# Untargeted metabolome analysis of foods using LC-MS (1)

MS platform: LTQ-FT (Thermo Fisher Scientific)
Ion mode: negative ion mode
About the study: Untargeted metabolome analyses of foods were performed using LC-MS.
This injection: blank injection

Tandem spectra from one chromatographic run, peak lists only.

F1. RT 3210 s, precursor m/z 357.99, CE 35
#m/z,intensité (%)
227.08,3
243.00,6
244.89,6
255.03,5
295.18,3
297.43,8
311.27,18
312.02,16
313.31,11
314.28,7
314.94,4
321.17,8
322.13,100
323.35,13
339.35,56
340.16,20
341.35,10
350.10,4

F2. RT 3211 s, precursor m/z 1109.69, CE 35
#m/z,intensité (%)
1041.88,22
1048.58,100
1090.81,57

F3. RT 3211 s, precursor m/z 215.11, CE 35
#m/z,intensité (%)
74.99,8
92.84,17
129.00,6
155.08,23
169.09,5
171.03,40
173.13,3
176.95,3
179.09,3
187.16,4
195.22,3
197.13,55
199.12,100
215.06,3

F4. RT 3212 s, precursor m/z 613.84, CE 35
#m/z,intensité (%)
258.42,13
398.67,19
420.96,14
441.92,15
445.18,17
480.00,20
525.93,27
540.71,17
567.03,24
568.23,21
569.54,25
571.10,33
574.65,15
578.06,21
594.10,21
595.79,100
596.90,12
604.96,50

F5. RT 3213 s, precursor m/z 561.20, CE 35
#m/z,intensité (%)
205.41,20
319.19,17
387.61,31
456.78,13
471.33,34
473.00,19
477.73,44
493.05,22
498.91,24
501.38,45
513.26,22
514.25,26
515.28,49
516.74,70
525.13,24
538.43,34
543.36,100
544.40,16

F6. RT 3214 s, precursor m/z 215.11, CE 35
#m/z,intensité (%)
74.95,8
92.90,8
128.84,2
153.07,3
155.04,15
168.99,4
171.09,39
173.15,3
197.11,37
199.12,100

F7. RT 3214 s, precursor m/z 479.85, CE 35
#m/z,intensité (%)
203.27,8
219.83,15
247.75,8
322.98,10
344.85,10
347.26,9
392.99,12
410.96,9
433.28,100
434.13,19
435.23,9
441.05,15
444.35,46
447.44,7
451.26,8
461.18,16
461.84,50
470.45,27

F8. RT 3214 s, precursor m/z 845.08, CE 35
#m/z,intensité (%)
513.57,22
730.58,19
752.93,71
799.22,33
801.70,28
808.85,15
812.64,22
823.39,34
824.17,43
827.00,100
835.61,17

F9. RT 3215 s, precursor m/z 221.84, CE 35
#m/z,intensité (%)
136.87,4
151.03,3
176.03,3
177.05,14
178.03,6
184.75,6
193.05,4
202.92,6
203.92,100
205.25,8
206.06,3
221.98,11

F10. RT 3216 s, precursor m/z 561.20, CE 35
#m/z,intensité (%)
299.37,20
324.84,21
337.22,13
390.88,17
394.07,25
453.63,25
469.25,37
492.49,30
503.49,23
515.17,65
517.13,22
517.83,31
523.32,44
525.17,16
529.00,15
538.55,20
543.01,100
552.78,62

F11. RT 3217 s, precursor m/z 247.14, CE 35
#m/z,intensité (%)
229.20,100
231.11,2

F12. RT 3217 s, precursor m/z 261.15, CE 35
#m/z,intensité (%)
214.94,3
217.19,4
243.16,100
245.18,2

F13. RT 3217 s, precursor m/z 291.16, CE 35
#m/z,intensité (%)
194.94,2
213.35,10
229.19,8
245.05,3
247.06,6
255.23,13
257.38,2
271.18,8
273.18,100

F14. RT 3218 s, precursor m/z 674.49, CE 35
#m/z,intensité (%)
376.83,18
393.11,62
421.08,11
541.90,27
581.78,59
586.84,63
589.98,27
597.07,22
603.41,56
628.04,48
629.15,78
629.78,18
631.11,100
638.72,80
646.88,62
656.11,43
657.19,45

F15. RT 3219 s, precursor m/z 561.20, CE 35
#m/z,intensité (%)
184.95,6
345.35,8
355.98,6
405.31,14
412.18,6
414.87,22
429.37,6
430.46,6
476.78,9
479.30,6
499.72,7
514.96,67
522.87,7
530.18,14
543.13,100
544.04,7
551.89,11
552.52,23

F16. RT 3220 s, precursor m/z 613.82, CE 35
#m/z,intensité (%)
453.34,20
455.84,14
524.81,12
539.88,35
541.76,15
545.08,26
545.76,12
554.60,24
567.13,50
568.33,30
578.35,23
581.32,81
586.58,19
590.80,25
595.67,33
604.56,100
605.23,35
613.83,23

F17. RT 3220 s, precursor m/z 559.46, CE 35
#m/z,intensité (%)
244.14,12
312.21,21
345.22,43
378.78,12
409.12,21
462.35,45
491.12,18
494.91,20
496.56,67
509.20,17
513.84,99
514.77,12
516.07,14
522.86,29
531.83,18
541.11,100
541.94,90
559.30,31

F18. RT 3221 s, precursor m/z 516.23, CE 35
#m/z,intensité (%)
194.29,24
222.29,13
232.93,22
270.23,36
394.01,17
427.07,40
431.26,39
434.19,37
442.19,12
448.57,33
465.97,13
468.14,43
469.80,100
478.30,19
480.06,55
497.90,64
499.42,20
507.21,11

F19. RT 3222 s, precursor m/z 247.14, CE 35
#m/z,intensité (%)
211.07,3
229.21,100
231.21,5
242.95,3

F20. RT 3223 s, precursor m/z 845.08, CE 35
#m/z,intensité (%)
575.47,46
741.56,55
745.19,14
763.87,41
768.97,39
782.36,12
801.52,28
826.61,100

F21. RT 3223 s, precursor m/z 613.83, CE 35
#m/z,intensité (%)
234.73,22
254.87,19
421.25,30
481.42,36
517.08,37
518.31,50
537.34,44
556.99,40
560.70,23
567.98,89
569.80,49
570.56,28
581.92,39
583.40,23
585.29,27
595.20,100
595.80,82
604.04,27

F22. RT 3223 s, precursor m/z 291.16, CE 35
#m/z,intensité (%)
179.24,4
193.15,2
195.03,3
213.15,6
222.74,3
229.18,12
245.07,2
246.99,7
254.36,3
255.21,10
272.47,10
273.27,100

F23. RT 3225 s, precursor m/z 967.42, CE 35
#m/z,intensité (%)
807.03,34
845.46,46
876.62,100
894.19,37
909.36,43
920.63,53
923.21,36
925.15,28
931.53,57
949.11,50
967.71,16

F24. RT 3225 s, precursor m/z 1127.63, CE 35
#m/z,intensité (%)
733.90,100

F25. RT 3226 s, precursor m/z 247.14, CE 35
#m/z,intensité (%)
203.09,2
229.11,100

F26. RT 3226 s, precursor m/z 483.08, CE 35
#m/z,intensité (%)
200.95,14
267.12,18
311.05,19
335.11,21
340.17,15
379.29,23
395.32,16
414.93,100
416.16,32
419.11,14
436.80,25
437.49,27
439.12,23
444.70,36
446.92,21
464.19,60
464.93,63
473.74,66

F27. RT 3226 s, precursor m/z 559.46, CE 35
#m/z,intensité (%)
316.22,27
342.16,9
384.45,25
401.20,9
418.78,10
436.85,14
442.22,9
459.68,8
462.97,34
497.11,12
499.39,22
505.34,13
513.13,23
513.86,21
523.51,10
540.99,100
542.06,24
544.13,8

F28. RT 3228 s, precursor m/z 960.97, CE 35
#m/z,intensité (%)
711.73,16
820.14,72
832.84,25
841.42,80
852.70,54
914.49,29
920.10,89
928.17,26
938.78,100
942.08,40
943.05,99
943.78,9
946.27,66

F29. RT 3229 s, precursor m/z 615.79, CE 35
#m/z,intensité (%)
326.96,15
370.79,12
458.77,14
493.56,14
528.35,12
531.89,23
538.95,15
555.10,21
570.18,32
571.01,23
572.11,14
576.65,18
584.66,10
592.33,10
596.24,24
597.17,20
597.84,100
598.85,18

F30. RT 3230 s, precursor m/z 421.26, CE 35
#m/z,intensité (%)
229.34,27
266.18,10
273.16,29
325.19,12
330.86,10
333.00,24
357.41,13
367.04,9
371.80,42
373.22,27
374.93,100
377.16,95
385.18,12
401.02,14
402.87,49
404.28,27
406.05,20
412.48,11
